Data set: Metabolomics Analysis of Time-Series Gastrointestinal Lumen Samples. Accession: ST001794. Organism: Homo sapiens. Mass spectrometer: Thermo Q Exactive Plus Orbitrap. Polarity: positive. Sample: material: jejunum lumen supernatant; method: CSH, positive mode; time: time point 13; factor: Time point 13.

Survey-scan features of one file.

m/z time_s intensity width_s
369.3490 109 1.5e6 3
384.3125 113 2.0e6 6
428.3389 113 1.7e6 6
536.3818 113 5.2e6 3
564.4133 113 1.1e6 3
541.3371 114 6.7e6 3
326.3796 114 4.5e6 3
357.3014 114 2.2e6 3
214.1013 118 8.9e5 22
141.0010 122 4.0e6 6
524.3735 122 1.1e6 4
141.0010 126 4.1e6 14
130.1598 126 2.1e6 2
368.3538 127 2.0e6 3
524.3733 133 3.8e7 4
546.3553 133 3.6e6 3
482.3261 137 4.1e6 3
130.1597 137 2.3e6 2
360.3639 138 1.2e6 3
550.3891 142 2.0e6 4
326.3067 144 2.3e6 3
141.0010 146 4.0e6 11
428.3751 146 1.3e6 4
141.0010 156 4.0e6 7
430.3908 159 6.8e6 4
679.4209 161 1.2e6 3
674.4655 161 1.0e6 3
141.0010 167 4.2e6 12
325.2127 171 1.2e6 2
447.2710 171 1.0e6 2
379.2833 172 3.7e6 2
141.0009 174 4.5e6 13
431.3859 175 1.7e7 3
228.1968 175 7.2e6 3
408.3100 175 6.6e6 2
226.1811 175 3.5e6 2
473.4332 175 2.8e6 3
487.4488 175 2.0e6 2
270.2438 175 1.9e6 2
430.3656 175 1.6e6 3
250.1788 175 2.1e6 2
424.2840 175 9.9e5 2
250.1788 182 1.1e6 3
430.3656 182 9.4e5 2
431.3858 183 1.8e7 2
473.4331 183 2.7e6 2
487.4488 183 2.0e6 2
228.1967 183 7.2e6 2
408.3099 183 5.4e6 2
244.1917 183 2.9e6 2
226.1810 183 2.0e6 2
270.2438 183 1.3e6 2
435.2709 184 9.6e5 4
367.2832 184 2.9e7 2
345.3013 184 1.1e7 2
719.5635 184 4.2e6 2
714.6083 184 4.1e6 2
711.5774 184 3.9e6 2
327.2905 184 3.8e6 2
741.5456 184 1.6e6 3
742.6400 184 1.4e6 3
718.5667 184 1.0e6 2
713.6114 184 9.6e5 2
362.3278 185 6.6e6 2
186.0589 189 3.6e6 155
284.2958 191 2.2e6 2
381.3011 192 2.8e7 2
489.2815 192 4.0e6 4
474.3148 192 2.2e6 2
421.2936 192 1.4e8 3
819.5990 192 7.4e6 3
399.3118 192 5.8e6 3
437.2678 192 3.6e6 3
479.2528 192 1.3e6 4
845.5963 192 1.1e6 2
416.3385 193 1.6e8 2
339.2906 193 2.1e7 2
444.3698 193 7.8e6 4
130.1596 193 3.6e6 4
149.0239 194 2.8e6 5
500.4324 194 1.1e6 4
149.0239 198 5.1e6 5
327.2282 198 2.9e6 2
379.3196 198 1.7e6 2
236.0729 198 1.5e6 3
402.3955 198 1.2e6 3
381.2989 199 1.7e6 2
336.3273 202 1.1e6 2
149.0238 210 2.0e7 1
429.2417 210 2.5e6 4
167.0343 210 1.1e6 2
391.2856 210 1.7e8 3
436.3436 210 9.2e7 3
413.2676 210 3.5e7 4
478.3908 210 3.1e7 3
492.4064 210 2.2e7 3
803.5465 210 1.7e7 3
464.3751 210 6.4e6 3
435.3233 210 4.0e6 3
279.1601 210 3.4e6 3
798.5908 210 1.7e6 2
422.3279 210 1.6e6 3
450.3592 210 1.2e6 3
130.1597 211 5.1e6 3
141.0009 211 5.0e6 43
610.4337 211 3.5e6 2
214.1025 211 9.7e5 57
783.5778 212 9.9e5 3
214.1000 212 9.8e5 48
371.3170 212 7.1e6 3
416.3750 212 5.6e6 3
393.2993 212 3.8e6 2
388.3437 212 1.7e6 3
458.4222 212 1.2e6 3
472.4379 212 9.5e5 3
636.4627 214 3.3e6 3
360.3274 214 2.4e6 3
738.5100 214 1.6e6 3
368.4265 219 2.1e6 3
597.4149 222 1.1e6 3
226.9523 224 1.1e6 31
504.3618 225 1.0e6 3
149.0239 225 4.5e6 14
476.3305 225 1.1e6 2
546.4092 225 1.1e6 3
338.3430 226 5.0e7 2
360.3249 226 1.6e7 2
675.6788 226 9.4e6 2
383.4009 226 4.4e6 2
697.6608 226 2.4e6 2
393.2915 226 9.6e5 9
762.5076 229 5.2e6 3
141.0009 229 4.8e6 4
785.5839 229 4.6e6 2
306.2803 229 2.8e6 3
827.6308 229 1.4e6 2
740.5254 230 2.6e7 3
337.2750 230 3.6e6 3
757.5521 230 2.1e6 3
841.6470 230 1.4e6 3
722.5148 230 1.4e6 3
464.3753 230 5.0e6 12
784.4897 230 1.7e6 6
141.0009 231 4.9e6 6
214.1021 231 9.7e5 42
585.4149 232 1.4e6 4
419.3172 234 3.8e6 12
506.4225 234 1.6e6 12
520.4382 234 9.9e5 14
441.2992 235 2.5e6 10
226.9523 238 1.1e6 11
939.6000 241 1.8e6 3
934.6448 241 1.4e6 3
141.0010 243 4.8e6 14
729.5806 244 1.2e6 3
397.3844 244 2.6e6 4
1175.8735 244 1.7e6 3
716.5256 245 7.9e6 3
599.4308 245 3.7e6 4
313.2750 245 9.7e5 3
388.3589 245 2.7e6 3
594.4753 246 1.9e6 3
214.1018 248 1.1e6 19
149.0239 248 1.6e6 15
760.4897 248 9.7e5 4
738.5075 249 2.6e6 4
764.5234 249 1.5e6 4
716.5254 249 1.5e7 4
761.5837 249 1.9e6 3
787.5998 249 1.5e6 3
698.5147 249 9.6e5 3
742.5412 250 7.6e6 4
306.2803 250 2.4e6 3
601.4462 256 1.3e6 3
547.3602 260 1.3e6 3
479.3726 260 2.6e7 4
474.4172 260 1.3e7 3
502.4484 260 6.7e6 3
935.7562 260 6.2e6 3
141.0010 260 5.1e6 18
257.2121 260 4.2e6 3
439.3797 260 3.8e6 3
149.0239 260 1.9e6 6
558.5115 260 1.8e6 4
544.4958 260 1.4e6 3
495.3466 260 1.3e6 5
810.5761 261 2.3e6 3
149.0239 266 1.3e6 3
731.5964 267 1.5e6 3
149.0239 271 1.4e6 3
214.0858 272 1.7e6 3
718.5411 272 3.1e6 4
736.5361 273 1.4e6 4
714.5540 273 9.9e5 3
531.4100 276 9.9e5 3
413.2678 276 4.3e6 32
553.3921 276 9.2e5 3
786.5763 280 1.6e6 4
141.0010 283 4.9e6 24
149.0239 284 1.3e6 7
